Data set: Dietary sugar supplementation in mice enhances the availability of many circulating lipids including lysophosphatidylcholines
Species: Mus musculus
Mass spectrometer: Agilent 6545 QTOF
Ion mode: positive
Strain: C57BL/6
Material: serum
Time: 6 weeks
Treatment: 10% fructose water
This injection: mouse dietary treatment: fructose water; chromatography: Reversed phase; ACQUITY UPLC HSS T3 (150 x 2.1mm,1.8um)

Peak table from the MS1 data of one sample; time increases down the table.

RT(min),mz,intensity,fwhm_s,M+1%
10.75,458.4,4.8e2,6,-
10.75,725.5,3.2e2,4,-
10.76,748.8,5.0e2,7,-
10.76,704.0,3.6e2,14,-
10.78,892.5,3.2e2,4,-
10.79,880.7,3.1e2,3,-
10.80,1012.7,4.0e2,28,-
10.83,434.8,4.4e2,74,-
10.83,1212.9,3.6e2,5,-
10.84,224.9,3.2e2,2,-
10.88,682.0,3.8e2,3,-
10.88,748.8,5.0e2,5,-
10.90,484.4,3.4e2,16,-
10.92,1168.9,5.2e2,7,-
10.93,792.8,5.0e2,3,-
10.93,456.8,3.1e2,9,-
10.94,892.5,3.5e2,8,-
10.95,704.5,4.1e2,15,-
10.96,792.8,6.2e2,19,-
10.96,412.9,4.1e2,21,-
10.97,591.6,3.0e2,3,-
10.98,760.5,5.0e2,96,-
10.99,214.9,3.4e2,8,-
10.99,880.7,2.8e2,4,-
11.00,1124.8,6.2e2,7,59
11.02,632.8,3.5e2,5,-
11.06,703.5,3.8e2,14,-
11.07,336.3,1.6e3,6,24
11.07,484.4,2.8e2,5,-
11.11,549.9,1.7e3,7,-
11.11,1080.8,8.4e2,7,58
11.13,412.5,3.8e2,12,-
11.16,703.5,3.7e2,2,-
11.17,804.5,3.6e2,8,-
11.18,628.2,8.6e2,5,61
11.18,484.4,4.0e2,6,-
11.18,892.5,3.8e2,2,-
11.18,848.5,3.6e2,15,-
11.22,527.9,1.4e3,6,-
11.22,1036.8,9.5e2,7,54
11.22,440.4,3.9e2,9,-
11.23,748.8,3.9e2,11,-
11.24,214.9,3.1e2,6,-
11.24,880.7,3.0e2,3,-
11.24,704.5,3.0e2,14,-
11.26,528.4,7.1e2,9,-
11.26,723.6,6.9e2,6,46
11.26,571.9,3.9e2,12,-
11.26,682.8,3.4e2,10,-
11.26,990.7,3.3e2,10,-
11.27,412.9,4.2e2,21,-
11.27,368.4,3.6e2,10,-
11.29,968.8,4.0e2,34,-
11.32,340.4,8.0e2,15,-
11.32,992.7,1.2e3,7,61
11.32,440.5,6.2e2,6,-
11.36,505.9,1.2e3,6,-
11.36,716.4,3.3e2,18,-
11.36,858.7,3.3e2,29,-
11.37,792.8,6.4e2,52,-
11.37,848.5,4.0e2,3,-
11.38,440.5,5.8e2,3,47
11.39,336.3,6.3e2,18,-
11.39,816.6,3.4e2,8,-
11.41,682.8,4.2e2,14,-
11.41,528.4,3.9e2,21,-
11.42,593.9,4.3e2,9,-
11.43,483.9,8.3e2,6,-
11.44,483.4,1.4e3,6,37
11.45,948.7,1.3e3,7,65
11.49,1012.7,2.9e2,4,-
11.50,440.5,1.0e3,7,-
11.51,236.9,5.0e2,8,-
11.51,224.9,3.4e2,13,-
11.54,440.5,8.0e2,8,46
11.54,412.9,4.3e2,11,-
11.54,527.5,4.1e2,5,-
11.54,549.9,3.1e2,9,-
11.55,461.4,9.1e2,3,-
11.55,540.5,5.6e2,7,-
11.55,672.4,2.9e2,6,-
11.55,439.3,2.9e2,3,-
11.56,456.4,4.8e2,4,-
11.56,946.8,2.9e2,7,-
11.56,526.4,1.2e3,6,-
11.56,704.5,3.7e2,6,-
11.56,1012.7,3.1e2,3,-
11.57,904.7,1.9e3,6,50
11.57,459.4,5.5e2,7,-
11.57,461.9,4.2e2,4,-
11.57,659.5,4.0e2,11,-
11.59,276.3,8.1e2,7,-
11.59,224.9,3.2e2,7,-
11.60,660.8,5.8e2,137,-
11.61,286.9,4.6e2,4,-
11.61,429.2,4.4e2,7,-
11.61,716.4,3.2e2,7,-
11.62,391.3,1.7e3,6,26
11.62,880.7,3.4e2,3,-
11.63,492.4,6.8e2,7,-
11.70,861.7,8.4e2,7,-
11.70,456.8,3.5e2,17,-
11.72,860.7,1.8e3,7,-
11.73,324.3,5.4e2,7,-
11.73,572.4,3.9e2,33,-
11.73,660.5,2.8e2,6,-
11.75,760.5,4.0e2,36,-
11.76,858.7,3.6e2,29,-
11.77,772.6,3.5e2,7,-
11.79,528.4,3.8e2,5,-
11.80,484.4,3.6e2,13,-
11.80,990.7,3.1e2,6,-
11.81,892.5,3.9e2,14,-
11.81,637.5,3.6e2,7,-
11.84,748.8,3.3e2,18,-
11.85,388.3,6.5e2,6,-
11.85,409.3,7.2e2,5,-
11.85,536.4,6.1e2,5,-
11.85,259.2,5.3e2,6,-
11.85,315.2,4.2e2,5,-
11.85,354.3,4.0e2,4,-
11.85,537.4,3.5e2,6,-
11.86,336.3,9.4e2,10,-
11.86,472.4,8.0e2,6,43
11.86,716.4,3.6e2,22,-
11.88,214.9,3.2e2,9,-
11.89,434.8,3.6e2,14,-
11.90,704.5,3.1e2,9,-
11.90,483.4,3.0e2,4,-
11.90,224.9,5.2e2,18,-
11.90,836.8,4.9e2,39,-
11.90,880.7,3.1e2,9,-
11.94,527.4,3.1e2,5,-
11.97,748.8,3.2e2,10,-
11.99,286.9,3.5e2,6,-
11.99,456.8,4.0e2,3,-
11.99,593.4,3.0e2,4,-
12.02,362.3,3.6e2,4,-
12.03,723.6,8.8e2,7,49
12.03,484.4,5.0e2,9,-
12.03,682.8,4.6e2,42,-
12.04,616.5,4.2e2,6,-
12.04,528.4,4.0e2,16,-
12.05,904.7,3.8e2,4,-
12.05,892.5,2.9e2,7,-
12.07,860.7,3.8e2,8,-
12.08,474.4,4.9e2,13,-
12.08,434.8,3.9e2,11,-
12.09,582.4,4.2e2,5,-
12.09,224.9,3.5e2,5,-
12.11,549.4,4.0e2,7,-
12.11,478.4,3.1e2,3,-
12.12,728.6,1.6e3,6,48
12.14,716.4,2.7e2,3,-
12.16,1094.5,6.0e2,13,-
12.16,571.4,3.4e2,10,-
12.17,748.8,2.8e2,5,-
12.19,458.4,1.0e3,6,37
12.19,325.3,4.4e2,4,-
12.21,286.9,3.1e2,7,-
12.21,892.5,3.0e2,9,-
12.23,1094.9,8.4e2,10,-
12.23,816.6,3.0e2,9,-
12.24,434.8,3.0e2,9,-
12.24,1094.7,7.3e2,11,44
12.24,1095.2,7.2e2,13,-
12.25,456.8,3.8e2,11,-
12.29,572.4,4.2e2,34,-
12.29,772.6,3.4e2,13,-
12.31,473.2,1.1e3,5,-
12.31,660.5,3.1e2,10,-
12.31,214.9,3.0e2,5,-
12.32,711.4,1.1e3,2,-
12.33,660.8,5.5e2,47,-
12.35,624.3,6.8e2,6,-
12.36,680.4,6.8e2,8,-
12.37,1279.6,6.0e2,3,58
12.37,1241.6,5.4e2,4,72
12.37,848.5,3.8e2,67,-
12.37,748.7,3.0e2,4,-
12.38,841.2,4.7e2,5,-
12.38,819.3,3.3e2,2,-
12.38,704.5,3.0e2,3,-
12.38,1258.6,8.6e2,4,78
12.38,750.5,6.6e2,5,49
12.38,565.2,6.4e2,5,-
12.39,902.6,5.9e2,6,59
12.41,456.8,3.2e2,3,-
12.41,681.4,3.2e2,3,-
12.41,892.5,3.1e2,8,-
12.41,632.8,2.8e2,4,-
12.42,679.4,8.9e2,9,-
12.42,616.5,3.5e2,20,-
12.43,640.5,1.2e3,7,-
12.45,716.4,3.5e2,10,-
12.46,641.5,6.3e2,6,-
12.48,484.4,3.6e2,5,-
12.48,880.7,2.8e2,7,-
12.48,748.8,2.8e2,4,-
12.49,412.9,2.8e2,6,-
